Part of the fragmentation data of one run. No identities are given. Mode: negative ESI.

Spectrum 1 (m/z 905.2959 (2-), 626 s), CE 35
287.117 <0.126>; 388.218 <0.480>; 389.312 <0.216>; 416.144 <0.336>; 418.500 <0.584>; 443.217 <0.331>; 514.508 <0.624>; 609.379 <0.245>; 613.366 <0.171>; 620.573 <0.082>; 641.378 <0.130>; 650.250 <0.630>; 688.648 <0.341>; 755.563 <0.260>; 785.845 <0.925>; 829.391 <0.161>; 844.599 <0.145>; 845.450 <0.686>; 863.151 <0.506>; 874.530 <0.990>; 886.166 <1.000>; 887.087 <0.446>; 1722.508 <0.275>; 1736.355 <0.135>; 1801.811 <0.085>

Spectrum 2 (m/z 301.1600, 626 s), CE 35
126.963 <0.287>; 131.002 <0.066>; 145.023 <0.053>; 173.063 <0.141>; 241.205 <0.220>; 259.214 <1.000>; 283.236 <0.720>; 284.158 <0.564>

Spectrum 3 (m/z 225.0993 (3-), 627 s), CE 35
87.927 <0.240>; 154.079 <0.147>; 162.993 <1.000>; 181.073 <0.404>; 207.054 <0.284>

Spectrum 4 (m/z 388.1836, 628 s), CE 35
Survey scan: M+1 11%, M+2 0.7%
188.050 <0.259>; 199.075 <0.061>; 281.250 <0.112>; 370.245 <1.000>

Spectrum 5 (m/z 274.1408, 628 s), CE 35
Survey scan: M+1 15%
127.947 <0.592>; 145.083 <0.485>; 146.082 <0.056>; 212.146 <0.058>; 230.162 <0.294>; 256.135 <1.000>

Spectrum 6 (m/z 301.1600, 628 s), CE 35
127.062 <0.265>; 130.999 <0.071>; 145.046 <0.053>; 173.050 <0.139>; 241.082 <0.225>; 242.139 <0.061>; 259.149 <1.000>; 283.161 <0.715>; 284.144 <0.591>

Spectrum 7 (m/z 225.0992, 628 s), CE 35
87.875 <0.210>; 153.963 <0.178>; 163.078 <1.000>; 181.063 <0.351>; 207.023 <0.258>

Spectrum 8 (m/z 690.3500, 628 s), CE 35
388.132 <0.066>; 402.331 <0.067>; 453.391 <0.040>; 513.566 <0.055>; 543.277 <0.045>; 561.554 <0.060>; 576.325 <0.056>; 628.466 <0.060>; 630.312 <0.040>; 642.433 <0.087>; 645.518 <0.076>; 659.481 <0.363>; 660.485 <0.246>; 671.336 <1.000>; 672.446 <0.867>

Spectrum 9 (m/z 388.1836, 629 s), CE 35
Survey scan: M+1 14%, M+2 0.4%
188.147 <0.240>; 199.123 <0.049>; 281.249 <0.106>; 370.254 <1.000>

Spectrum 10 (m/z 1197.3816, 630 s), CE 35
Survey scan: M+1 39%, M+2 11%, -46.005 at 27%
355.223 <0.410>; 627.568 <0.323>; 710.503 <0.242>; 711.555 <0.109>; 769.404 <0.099>; 1034.342 <0.682>; 1035.468 <0.332>; 1177.165 <1.000>; 1178.799 <0.194>

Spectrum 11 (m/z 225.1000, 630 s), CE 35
88.001 <0.218>; 154.103 <0.168>; 163.048 <1.000>; 181.077 <0.415>; 207.110 <0.266>

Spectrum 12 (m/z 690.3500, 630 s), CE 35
388.335 <0.065>; 415.086 <0.060>; 527.289 <0.053>; 542.970 <0.106>; 627.488 <0.060>; 629.578 <0.046>; 642.419 <0.075>; 644.109 <0.042>; 645.552 <0.060>; 646.394 <0.072>; 655.631 <0.053>; 659.365 <0.275>; 660.320 <0.203>; 671.405 <1.000>; 672.466 <0.833>

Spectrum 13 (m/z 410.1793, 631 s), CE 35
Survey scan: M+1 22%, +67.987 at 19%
145.071 <0.116>; 189.788 <0.052>; 203.106 <0.073>; 220.224 <0.283>; 246.115 <0.304>; 256.227 <0.064>; 264.138 <1.000>; 335.282 <0.090>; 349.191 <0.118>; 366.395 <0.066>; 392.282 <0.512>

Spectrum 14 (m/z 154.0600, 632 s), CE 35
92.970 <0.093>; 108.869 <0.094>; 110.027 <0.115>; 117.978 <0.071>; 135.901 <0.833>; 137.010 <1.000>

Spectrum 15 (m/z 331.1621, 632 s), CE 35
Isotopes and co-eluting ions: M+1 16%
128.015 <0.040>; 144.986 <0.087>; 167.110 <0.100>; 184.043 <0.046>; 202.097 <0.088>; 216.103 <0.085>; 238.112 <0.086>; 286.307 <0.041>; 287.292 <0.085>; 301.278 <0.093>; 313.184 <1.000>

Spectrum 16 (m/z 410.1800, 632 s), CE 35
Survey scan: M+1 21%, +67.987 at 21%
126.933 <0.100>; 192.052 <0.061>; 202.929 <0.273>; 210.076 <0.048>; 216.203 <0.054>; 216.882 <0.059>; 220.156 <0.143>; 238.091 <0.122>; 246.099 <0.437>; 264.073 <1.000>; 321.333 <0.170>; 325.895 <0.070>; 331.281 <0.082>; 347.985 <0.106>; 349.267 <0.071>; 366.261 <0.537>; 367.237 <0.131>; 374.210 <0.046>; 392.312 <0.926>; 393.332 <0.068>

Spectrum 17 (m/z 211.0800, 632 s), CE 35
73.942 <0.328>; 110.024 <0.105>; 149.021 <1.000>; 154.020 <0.722>; 167.073 <0.457>; 193.036 <0.345>

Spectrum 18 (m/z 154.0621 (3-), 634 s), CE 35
92.963 <0.101>; 107.989 <0.049>; 109.012 <0.101>; 110.006 <0.128>; 117.925 <0.061>; 136.000 <0.880>; 136.980 <1.000>

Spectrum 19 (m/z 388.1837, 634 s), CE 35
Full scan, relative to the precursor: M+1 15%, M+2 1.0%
188.072 <0.308>; 189.049 <0.083>; 199.163 <0.074>; 281.160 <0.095>; 282.287 <0.043>; 370.257 <1.000>; 371.225 <0.719>

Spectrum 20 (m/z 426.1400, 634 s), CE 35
188.088 <0.118>; 199.115 <0.172>; 216.082 <0.068>; 226.106 <0.178>; 232.146 <0.057>; 254.091 <0.104>; 299.233 <0.092>; 335.259 <0.064>; 337.133 <0.374>; 339.232 <0.042>; 351.298 <0.046>; 355.158 <0.152>; 364.256 <0.055>; 381.342 <0.102>; 382.255 <1.000>; 390.289 <0.042>; 396.197 <0.067>; 407.389 <0.062>; 408.194 <0.301>

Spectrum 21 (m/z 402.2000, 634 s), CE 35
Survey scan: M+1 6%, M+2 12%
128.148 <0.041>; 144.989 <0.053>; 256.130 <0.283>; 273.246 <0.112>; 287.241 <0.049>; 358.111 <0.074>; 366.303 <0.057>; 384.276 <1.000>

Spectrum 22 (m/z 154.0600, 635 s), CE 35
92.931 <0.100>; 107.995 <0.062>; 109.010 <0.108>; 110.040 <0.120>; 117.976 <0.043>; 135.937 <0.779>; 136.901 <1.000>

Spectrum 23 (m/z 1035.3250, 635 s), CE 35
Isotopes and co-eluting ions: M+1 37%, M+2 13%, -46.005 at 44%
568.570 <0.446>; 740.043 <0.552>; 788.093 <0.638>; 843.370 <0.320>; 888.479 <0.404>; 942.978 <0.597>; 986.387 <0.660>; 1016.928 <1.000>; 1017.846 <0.399>

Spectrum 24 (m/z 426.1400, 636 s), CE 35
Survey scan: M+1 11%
188.078 <0.127>; 199.023 <0.161>; 216.081 <0.073>; 226.059 <0.190>; 254.083 <0.126>; 299.242 <0.100>; 311.111 <0.049>; 335.258 <0.106>; 337.238 <0.491>; 338.322 <0.067>; 355.191 <0.140>; 364.259 <0.085>; 381.135 <0.102>; 382.223 <1.000>; 383.301 <0.046>; 390.172 <0.040>; 408.218 <0.371>; 409.221 <0.045>

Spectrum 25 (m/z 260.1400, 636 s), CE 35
145.098 <0.095>; 173.099 <0.066>; 188.066 <0.101>; 200.100 <0.113>; 216.153 <0.079>; 218.117 <0.616>; 230.130 <1.000>; 242.048 <0.122>; 243.079 <0.138>

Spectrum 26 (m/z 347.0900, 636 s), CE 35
154.061 <1.000>; 303.320 <0.091>; 317.185 <0.130>; 328.192 <0.041>; 329.214 <0.067>

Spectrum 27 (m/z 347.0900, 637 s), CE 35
154.008 <1.000>; 303.182 <0.068>; 317.128 <0.116>; 328.381 <0.042>

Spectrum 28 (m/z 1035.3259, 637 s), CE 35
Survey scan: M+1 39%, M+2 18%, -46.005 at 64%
339.891 <0.501>; 542.431 <1.000>; 563.039 <0.496>; 570.183 <0.206>; 766.467 <0.911>; 804.442 <0.962>; 973.375 <0.240>; 991.022 <0.189>

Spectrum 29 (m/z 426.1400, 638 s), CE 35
188.185 <0.109>; 199.034 <0.152>; 226.051 <0.228>; 236.110 <0.056>; 254.090 <0.123>; 299.155 <0.107>; 311.219 <0.041>; 335.183 <0.053>; 337.257 <0.429>; 351.353 <0.044>; 355.284 <0.162>; 364.301 <0.043>; 381.193 <0.094>; 382.258 <1.000>; 407.467 <0.042>; 408.241 <0.316>

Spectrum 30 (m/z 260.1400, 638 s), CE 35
145.115 <0.069>; 173.118 <0.066>; 188.177 <0.131>; 200.068 <0.117>; 213.192 <0.053>; 216.220 <0.052>; 218.193 <0.660>; 230.119 <1.000>; 242.184 <0.117>; 243.101 <0.141>

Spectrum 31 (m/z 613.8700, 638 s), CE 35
259.060 <0.057>; 260.102 <0.078>; 263.299 <0.062>; 273.711 <0.132>; 301.253 <0.129>; 330.201 <0.087>; 338.096 <0.051>; 339.071 <0.069>; 371.123 <0.076>; 383.309 <0.215>; 420.255 <0.135>; 421.260 <0.154>; 425.469 <0.057>; 456.916 <0.055>; 458.086 <0.203>; 468.075 <0.102>; 481.533 <0.058>; 486.424 <0.049>; 497.413 <0.106>; 498.432 <0.506>; 499.317 <0.183>; 527.364 <0.062>; 529.083 <0.446>; 530.049 <0.066>; 552.187 <0.058>; 565.325 <0.045>; 567.165 <0.394>; 569.390 <0.085>; 570.422 <0.117>; 577.410 <0.153>; 578.428 <0.107>; 583.284 <0.196>; 584.430 <0.159>; 595.289 <1.000>; 596.330 <0.660>; 597.478 <0.126>

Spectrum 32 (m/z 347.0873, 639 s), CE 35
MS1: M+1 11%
153.967 <1.000>; 317.260 <0.063>

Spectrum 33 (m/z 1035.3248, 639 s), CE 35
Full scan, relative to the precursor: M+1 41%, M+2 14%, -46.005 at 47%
448.370 <0.762>; 487.158 <0.476>; 521.028 <0.164>; 528.687 <0.719>; 641.210 <0.412>; 693.593 <0.152>; 795.161 <0.535>; 851.271 <0.627>; 879.984 <0.366>; 882.270 <0.245>; 906.320 <0.350>; 955.265 <0.152>; 963.296 <0.198>; 974.978 <0.239>; 1017.408 <1.000>

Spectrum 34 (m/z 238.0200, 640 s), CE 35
136.026 <0.064>; 153.961 <1.000>; 220.130 <0.141>

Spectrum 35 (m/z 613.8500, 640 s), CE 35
260.123 <0.079>; 273.187 <0.056>; 282.005 <0.057>; 287.202 <0.058>; 301.280 <0.118>; 329.828 <0.090>; 347.261 <0.065>; 380.234 <0.095>; 382.348 <0.141>; 383.304 <0.238>; 396.077 <0.051>; 401.250 <0.065>; 420.159 <0.133>; 421.148 <0.143>; 439.454 <0.055>; 440.189 <0.284>; 445.963 <0.069>; 458.036 <0.511>; 468.007 <0.100>; 477.409 <0.285>; 478.226 <0.113>; 485.468 <0.058>; 497.476 <0.065>; 498.314 <0.134>; 499.329 <0.271>; 525.195 <0.065>; 529.229 <0.360>; 567.188 <0.303>; 569.294 <0.156>; 570.285 <0.078>; 571.214 <0.129>; 578.134 <0.108>; 579.289 <0.076>; 583.381 <0.163>; 595.295 <1.000>; 596.249 <0.629>

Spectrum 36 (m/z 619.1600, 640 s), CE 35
426.192 <1.000>; 601.379 <0.045>

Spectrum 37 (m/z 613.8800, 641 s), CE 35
232.914 <0.113>; 255.217 <0.087>; 260.262 <0.094>; 301.216 <0.216>; 330.177 <0.087>; 340.196 <0.073>; 383.356 <0.297>; 419.312 <0.083>; 420.274 <0.070>; 421.025 <0.084>; 439.456 <0.104>; 440.391 <0.569>; 450.955 <0.079>; 458.042 <1.000>; 459.198 <0.138>; 467.153 <0.169>; 468.071 <0.314>; 476.481 <0.252>; 477.231 <0.540>; 478.367 <0.272>; 481.490 <0.077>; 497.607 <0.137>; 498.256 <0.406>; 499.091 <0.093>; 525.858 <0.083>; 529.299 <0.188>; 530.024 <0.090>; 554.178 <0.077>; 567.208 <0.610>; 569.286 <0.259>; 570.404 <0.086>; 578.489 <0.073>; 583.303 <0.156>; 595.273 <0.814>; 596.356 <0.686>; 597.148 <0.358>

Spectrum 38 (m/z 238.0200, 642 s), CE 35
135.944 <0.051>; 154.073 <1.000>; 220.175 <0.262>

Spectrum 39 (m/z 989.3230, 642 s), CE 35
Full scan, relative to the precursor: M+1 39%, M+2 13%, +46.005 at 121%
388.317 <0.114>; 544.775 <0.370>; 613.131 <0.366>; 622.073 <0.114>; 627.284 <0.180>; 649.774 <0.119>; 664.786 <0.180>; 706.609 <0.148>; 707.412 <0.132>; 721.947 <0.116>; 747.110 <0.180>; 754.206 <0.111>; 758.568 <0.496>; 767.248 <0.174>; 795.831 <0.490>; 796.858 <0.428>; 809.462 <0.485>; 815.175 <0.642>; 816.717 <0.207>; 827.063 <1.000>; 834.148 <0.114>; 842.928 <0.260>; 853.097 <0.691>; 859.131 <0.129>; 899.618 <0.120>; 904.522 <0.341>; 905.152 <0.145>; 929.297 <0.258>; 931.535 <0.134>; 943.175 <0.262>; 944.080 <0.214>; 944.878 <0.725>; 947.961 <0.272>; 956.271 <0.222>; 959.205 <0.295>; 972.429 <0.237>

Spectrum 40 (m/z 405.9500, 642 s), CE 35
166.810 <0.169>; 201.952 <0.140>; 231.195 <0.226>; 233.070 <0.971>; 258.323 <1.000>; 270.105 <0.144>; 274.147 <0.430>; 275.083 <0.396>; 298.109 <0.191>; 299.071 <0.659>; 321.147 <0.388>; 345.158 <0.251>; 359.841 <0.372>; 364.249 <0.242>; 372.165 <0.717>; 376.140 <0.614>; 387.333 <0.695>; 388.123 <0.458>

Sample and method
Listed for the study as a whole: food metagenome, blank sample
Mass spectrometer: LTQ-FT (Thermo Fisher Scientific)
This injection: organism: food metagenome; food: Natto
Title: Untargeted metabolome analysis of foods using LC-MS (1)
